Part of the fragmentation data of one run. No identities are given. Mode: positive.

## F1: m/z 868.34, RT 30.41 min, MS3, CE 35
740.46 999
610.82 194
593.50 111
465.42 81
483.00 79
259.72 37
392.89 35
833.86 31
370.84 29
851.39 25

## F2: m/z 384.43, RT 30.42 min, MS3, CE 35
367.28 999
297.59 198
331.94 138
224.10 53

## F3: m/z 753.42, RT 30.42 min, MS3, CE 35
463.62 999
631.39 545
481.61 515
663.44 364
342.02 299
640.02 234
610.40 200

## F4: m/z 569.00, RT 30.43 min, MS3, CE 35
531.56 999
551.78 160
389.86 33
422.21 28

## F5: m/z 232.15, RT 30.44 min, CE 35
172.94 999
84.93 350
154.81 25
144.16 16
70.97 11

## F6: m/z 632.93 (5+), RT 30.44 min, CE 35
659.61 999
1962.52 923
658.96 705
1968.88 678
593.13 447
654.03 392
1980.99 369
1977.51 340
529.34 334
1921.31 321
660.36 283
1931.00 191
1999.72 175
1978.84 173

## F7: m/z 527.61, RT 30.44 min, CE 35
495.17 999
490.64 239
491.26 46
378.00 30
510.98 26
518.10 26
486.46 21
493.80 19
512.24 18
501.07 16
496.18 15
470.24 14
519.73 14
244.87 11

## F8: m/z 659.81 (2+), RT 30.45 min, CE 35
600.42 999
1100.54 433
1101.56 421
591.60 259
627.85 213
550.91 185
987.62 167
608.59 163
639.21 162
761.58 144
592.71 131
730.83 130
722.46 119
639.86 116

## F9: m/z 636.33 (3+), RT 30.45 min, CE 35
824.23 999
881.25 791
624.87 435
1811.20 347
745.98 276
831.95 264
1899.24 257
625.60 234
581.98 201
593.99 176
689.54 172
575.67 165
872.77 164
882.15 162

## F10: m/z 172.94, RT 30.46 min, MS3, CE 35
84.95 999
154.57 58
70.96 20

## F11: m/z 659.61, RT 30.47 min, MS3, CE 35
616.93 999
511.26 755
639.97 462
575.12 461
607.07 414
610.86 396
543.06 329
605.78 305
608.54 243
609.87 240
484.58 169
216.33 145
642.10 136
488.38 130

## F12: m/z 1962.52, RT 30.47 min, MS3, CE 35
1949.40 999
1962.15 662
1944.76 176
1955.10 147
1908.43 132
1902.70 106
1917.13 104
1932.11 102
1931.07 100
1958.10 73
1937.11 70
1958.84 67
1940.94 66
1945.70 65

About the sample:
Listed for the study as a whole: food metagenome, blank sample
Mass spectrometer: LTQ-FT (Thermo Fisher Scientific)
Sample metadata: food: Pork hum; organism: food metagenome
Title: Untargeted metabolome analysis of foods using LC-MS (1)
